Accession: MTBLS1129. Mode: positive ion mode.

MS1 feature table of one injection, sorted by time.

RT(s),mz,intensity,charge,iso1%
455,802.524,2.6e4,-,-
455,669.416,1.9e4,1,35
455,753.527,1.2e4,-,-
455,767.575,1.0e4,-,-
455,223.167,8.7e3,-,-
455,703.844,8.3e3,-,-
455,135.116,8.3e3,-,-
455,209.152,7.8e3,-,-
455,717.678,7.4e3,-,-
455,191.178,7.3e3,-,-
455,249.181,7.2e3,-,-
455,633.518,6.3e3,1,48
455,755.365,5.9e3,1,37
455,175.146,5.9e3,-,-
455,105.069,5.3e3,-,-
455,235.169,3.5e4,-,-
455,733.380,2.7e4,1,43
455,834.589,2.0e4,-,-
455,207.136,1.9e4,1,15
455,687.388,1.5e4,1,41
455,734.567,1.1e4,-,-
455,128.061,1.0e4,-,-
455,203.177,9.7e3,-,-
455,115.053,9.2e3,-,-
455,131.085,8.5e3,-,-
455,732.552,8.4e3,-,-
455,770.594,8.3e3,-,-
455,177.162,8.2e3,-,-
455,411.182,8.2e3,1,27
455,171.115,7.9e3,-,-
455,417.197,7.1e3,-,-
455,793.569,6.4e3,-,-
455,872.529,6.3e3,1,40
455,189.125,5.6e3,-,-
455,147.115,5.6e3,-,-
455,808.873,5.3e3,-,-
455,129.068,5.3e3,-,-
455,163.150,5.2e3,-,-
455,855.571,5.2e3,-,-
455,118.064,2.7e4,-,-
455,850.552,2.2e4,-,-
455,359.165,2.2e4,1,21
455,813.682,1.1e4,1,46
455,876.571,8.9e3,-,-
455,747.604,7.3e3,-,-
455,769.586,7.2e3,-,-
455,121.100,6.8e3,-,-
455,820.518,6.2e3,-,-
455,872.539,5.9e3,1,43
455,91.053,5.8e3,-,-
455,346.274,5.5e3,-,-
455,151.146,5.3e3,-,-
456,731.602,1.2e4,-,-
456,245.224,1.1e4,-,-
456,271.282,5.2e3,-,-
456,502.327,2.2e4,1,25
456,582.375,5.6e3,-,-
457,282.277,3.5e4,1,16
457,425.287,1.4e4,1,22
457,185.117,7.7e3,-,-
458,217.104,6.6e3,-,-
458,544.374,5.6e3,-,-
458,399.772,5.4e3,-,-
458,343.787,9.4e3,-,-
459,125.082,1.3e4,-,-
459,387.181,3.0e4,1,23
459,369.208,2.2e4,1,17
459,385.176,5.9e3,-,-
459,247.167,5.7e3,-,-
460,506.359,1.2e4,1,27
460,406.264,7.3e3,-,-
460,443.216,6.9e3,-,-
460,450.289,8.0e3,-,-
460,720.434,7.3e3,-,-
460,846.527,9.3e3,1,27
460,546.489,7.4e3,1,42
460,574.380,6.2e3,-,-
460,383.278,5.2e3,-,-
461,184.072,3.0e4,-,-
461,405.261,2.7e4,-,-
461,760.863,2.4e4,-,-
461,854.569,2.3e4,1,39
461,343.286,2.2e4,2,42
461,189.163,1.6e4,-,-
461,161.131,1.5e4,-,-
461,820.524,1.4e4,1,41
461,742.557,1.2e4,1,48
461,848.538,1.1e4,1,26
461,147.116,1.1e4,-,-
461,466.329,1.1e4,1,21
461,163.146,1.1e4,-,-
461,207.175,1.1e4,-,-
461,179.141,9.8e3,-,-
461,745.599,8.0e3,-,-
461,259.242,7.9e3,-,-
461,732.553,7.4e3,-,-
461,303.219,7.3e3,-,-
461,667.483,7.2e3,1,53
461,360.226,6.4e3,-,-
461,91.053,6.2e3,-,-
461,625.517,5.9e3,1,58
461,439.220,5.8e3,-,-
461,713.440,5.2e3,-,-
461,834.598,3.9e4,-,-
461,319.194,3.6e4,1,16
461,794.588,3.3e4,1,33
461,792.575,3.1e4,-,-
461,754.536,2.8e4,1,23
461,335.165,2.8e4,1,21
461,723.498,2.7e4,-,-
461,790.564,2.3e4,1,26
461,730.534,2.2e4,-,-
461,666.482,2.2e4,1,32
461,812.592,2.2e4,-,-
461,746.600,2.0e4,-,-
461,741.537,2.0e4,-,-
461,835.659,2.0e4,-,-
461,413.267,1.9e4,1,22
461,789.627,1.9e4,-,-
461,764.552,1.9e4,1,37
461,361.233,1.8e4,-,-
461,876.565,1.8e4,-,-
461,706.589,1.7e4,-,-
461,175.146,1.7e4,1,15
461,872.539,1.7e4,1,43
461,816.581,1.7e4,1,28
461,748.525,1.6e4,1,74
461,793.566,1.4e4,-,-
461,627.534,1.3e4,1,42
461,149.131,1.2e4,-,-
461,745.479,1.2e4,-,-
461,193.157,1.2e4,-,-
461,393.201,1.2e4,-,-
461,722.508,1.2e4,-,-
461,639.391,1.2e4,1,40
461,603.534,1.1e4,1,41
461,750.536,1.1e4,1,45
461,461.198,1.1e4,-,-
461,605.550,1.1e4,1,40
461,344.242,9.8e3,1,35
461,133.100,9.6e3,-,-
461,543.480,9.2e3,1,31
461,437.195,9.0e3,1,26
461,772.619,8.7e3,-,-
461,135.116,8.3e3,-,-
461,729.588,8.2e3,-,-
461,799.524,8.1e3,1,56
461,105.069,8.1e3,-,-
461,119.084,7.7e3,-,-
461,261.130,7.6e3,-,-
461,263.530,7.6e3,-,-
461,780.833,7.3e3,-,-
461,165.126,6.9e3,-,-
461,121.100,6.8e3,-,-
461,109.099,6.3e3,-,-
461,813.535,6.1e3,-,-
461,774.542,6.1e3,-,-
461,588.436,5.9e3,-,-
461,878.584,5.7e3,1,36
461,709.374,5.6e3,-,-
461,219.210,5.6e3,-,-
461,721.473,5.6e3,-,-
461,601.515,5.5e3,-,-
461,325.211,4.0e4,1,18
461,469.227,2.7e4,1,21
461,725.830,2.6e4,1,10
461,808.867,2.5e4,-,-
461,783.074,1.8e4,-,-
461,804.838,1.4e4,-,-
461,707.376,1.4e4,-,-
461,621.437,1.3e4,-,-
461,818.597,1.3e4,1,30
461,836.611,1.2e4,-,-
461,740.539,1.2e4,-,-
461,824.540,1.2e4,-,-
461,577.516,8.8e3,-,-
461,341.160,8.2e3,-,-
461,360.218,7.6e3,-,-
461,840.580,7.1e3,-,-
461,641.378,6.5e3,-,-
461,837.662,6.1e3,1,35
461,747.488,5.7e3,-,-
461,359.238,5.7e3,-,-
461,614.448,5.7e3,-,-
461,898.546,5.4e3,1,38
461,858.589,5.1e3,-,-
462,814.571,1.5e4,-,-
462,425.214,5.3e3,-,-
462,709.504,5.2e3,-,-
462,877.575,6.9e3,-,-
462,583.323,6.6e3,-,-
462,217.104,6.4e3,-,-
462,301.074,1.1e4,1,19
462,822.534,5.7e3,-,-
462,266.254,7.4e3,-,-
462,379.281,6.6e3,-,-
463,537.338,3.2e4,-,-
463,247.237,1.4e4,1,19
463,494.317,1.0e4,-,-
463,450.293,8.5e3,-,-
463,429.297,8.5e3,-,-
463,282.277,7.9e3,-,-
463,448.251,5.7e3,-,-
464,353.264,1.7e4,-,-
464,415.234,1.1e4,1,30
464,185.115,8.9e3,-,-
464,450.287,7.9e3,-,-
464,350.257,5.4e3,2,37
465,623.313,1.3e4,1,28
465,447.248,2.9e4,-,-
465,407.254,2.1e4,-,-
466,199.187,9.7e3,-,-
466,665.462,8.4e3,-,-
467,628.502,6.2e3,-,-
467,554.315,5.5e3,1,29
467,492.345,6.5e3,-,-
467,369.339,5.5e3,1,31
467,194.153,1.8e4,-,-
467,623.314,1.3e4,-,-
467,210.127,1.0e4,1,18
467,383.201,5.8e3,-,-
467,742.540,5.5e3,-,-
468,574.385,3.2e4,1,25
468,512.495,2.7e4,1,36
468,261.130,6.6e3,-,-
468,584.474,8.2e3,1,28
468,627.529,6.5e3,-,-
468,234.040,1.3e4,-,-
468,331.261,1.1e4,-,-
468,375.226,8.6e3,-,-
469,540.445,8.2e3,1,30
469,104.106,8.0e3,-,-
469,376.273,2.2e4,2,42
469,441.252,2.0e4,1,23
469,484.473,1.3e4,1,34
469,385.261,7.7e3,2,40
469,554.416,7.2e3,2,56
469,227.627,5.5e3,-,-
469,368.288,5.2e3,-,-
469,537.345,3.5e4,-,-
469,283.261,1.7e4,-,-
469,248.242,8.9e3,-,-
469,582.367,8.3e3,-,-
469,713.441,6.6e3,-,-
469,236.073,5.7e3,-,-
469,362.237,5.7e3,-,-
469,545.402,5.4e3,-,-
470,713.447,6.6e3,-,-
470,558.353,1.8e4,-,-
470,501.376,7.0e3,1,37
470,578.417,2.2e4,1,26
470,496.420,6.7e3,1,34
471,289.250,1.1e4,-,-
471,600.402,9.7e3,1,39
471,448.251,5.3e3,-,-
471,363.184,3.4e4,1,22
471,351.226,1.4e4,1,22
471,626.395,6.9e3,1,27
471,457.350,8.0e3,-,-
471,754.541,7.4e3,-,-
471,722.503,7.0e3,-,-
472,100.956,8.2e3,-,-
472,539.349,2.6e4,1,29
472,197.172,2.4e4,-,-
472,559.130,2.2e4,1,46
472,371.101,1.5e4,1,32
472,355.070,1.4e4,-,-
472,99.512,1.2e4,-,-
472,473.264,8.4e3,-,-
473,141.982,3.6e4,-,-
473,533.387,1.3e4,-,-
473,165.989,1.1e4,-,-
473,829.553,1.2e4,-,-
473,100.510,5.2e3,-,-
474,792.586,1.0e4,-,-
475,867.541,2.0e4,1,41
475,98.960,1.9e4,-,-
475,91.504,1.7e4,-,-
475,184.985,1.5e4,-,-
475,217.104,8.0e3,-,-
475,824.542,7.2e3,-,-
475,742.540,6.4e3,-,-
475,445.335,5.3e3,-,-
475,143.958,1.0e4,-,-
476,565.363,2.1e4,1,32
476,125.082,1.7e4,-,-
476,893.556,8.4e3,-,-
476,261.130,7.8e3,-,-
476,472.362,6.8e3,-,-
476,653.319,1.3e4,1,27
476,428.333,8.2e3,1,29
476,328.321,9.5e3,-,-
476,186.980,6.6e3,-,-
476,753.543,5.3e3,-,-
477,125.086,1.7e4,-,-
477,142.988,6.1e3,-,-
478,667.559,7.5e3,1,45
478,754.547,5.5e3,-,-
478,677.549,7.3e3,-,-
478,495.888,7.2e3,-,-
478,476.346,5.7e3,-,-
478,494.763,3.3e4,1,15
478,516.572,2.8e4,1,5
478,473.299,2.6e4,1,23
478,322.346,2.5e4,1,23
478,494.877,2.0e4,-,-
478,340.356,8.0e3,-,-
478,229.139,7.8e3,-,-
478,882.493,5.2e3,-,-
479,536.408,1.5e4,-,-
479,813.682,7.6e3,1,49
479,474.301,6.7e3,-,-
479,558.387,5.8e3,-,-
479,261.127,7.0e3,-,-
480,333.277,3.9e4,1,20
480,766.551,2.9e4,-,-
480,770.586,8.0e3,-,-
480,754.537,6.4e3,-,-
480,125.985,3.6e4,-,-
480,332.332,1.9e4,-,-
480,389.199,1.4e4,-,-
480,310.307,6.9e3,-,-
481,744.570,2.7e4,1,32
481,377.241,1.3e4,1,20
481,520.607,7.6e3,-,-
481,564.337,1.0e4,-,-
481,540.341,6.2e3,-,-
481,718.549,6.0e3,-,-
481,562.416,5.5e3,1,41
481,540.531,2.2e4,1,35
481,354.285,7.8e3,-,-
481,478.360,5.8e3,-,-
482,538.425,2.9e4,1,28
482,665.470,8.6e3,-,-
482,488.357,3.3e4,1,24
482,621.440,1.2e4,-,-
483,522.386,1.2e4,1,20
484,544.370,5.7e3,-,-
484,564.439,7.5e3,1,38
484,104.106,5.9e3,-,-
485,395.220,3.8e4,1,20
485,354.192,8.8e3,1,24
485,890.528,5.7e3,-,-
485,701.559,3.1e4,1,46
485,560.406,2.7e4,1,30
485,745.478,1.3e4,-,-
485,586.420,1.1e4,1,36
485,469.233,9.8e3,-,-
485,821.525,7.8e3,-,-
485,788.578,4.1e4,-,-
485,824.553,1.1e4,-,-
485,731.596,7.8e3,-,-
485,437.192,5.9e3,-,-
486,889.526,1.3e4,-,-
486,796.520,1.0e4,-,-
486,742.557,9.3e3,-,-
486,393.216,6.3e3,1,23
486,220.023,5.2e3,-,-
487,546.391,2.6e4,1,28
488,568.375,1.5e4,1,38
488,547.391,7.0e3,-,-
488,740.538,2.3e4,-,-
488,681.576,1.8e4,1,48
488,856.577,1.6e4,1,40
488,339.183,1.5e4,-,-
488,713.444,7.8e3,-,-
488,731.603,6.7e3,-,-
488,638.450,5.9e3,1,33
488,805.061,5.9e3,-,-
488,834.599,4.1e4,-,-
488,581.365,3.9e4,1,28
488,794.590,3.7e4,1,26
488,783.074,3.7e4,1,9
488,808.867,3.5e4,1,7
488,725.830,3.2e4,1,11
488,764.552,2.6e4,1,32
488,872.537,2.6e4,1,41
488,816.585,2.5e4,1,28
488,803.527,2.4e4,-,-
488,741.535,1.9e4,-,-
488,380.209,1.9e4,1,25
488,854.560,1.9e4,1,40
488,780.835,1.8e4,-,-
488,361.233,1.6e4,1,24
488,339.288,1.4e4,1,23
488,783.212,1.4e4,1,15
488,836.613,1.2e4,-,-
488,795.589,1.1e4,-,-
488,824.540,1.1e4,-,-
488,840.584,1.1e4,1,39
488,749.520,1.1e4,-,-
488,469.228,9.5e3,-,-
488,771.504,8.9e3,-,-
488,665.464,8.2e3,-,-
488,772.506,7.5e3,1,55
488,721.476,7.4e3,-,-
488,602.451,6.3e3,-,-
488,599.503,6.1e3,1,39
488,283.261,5.8e3,-,-
489,754.538,3.7e4,1,31
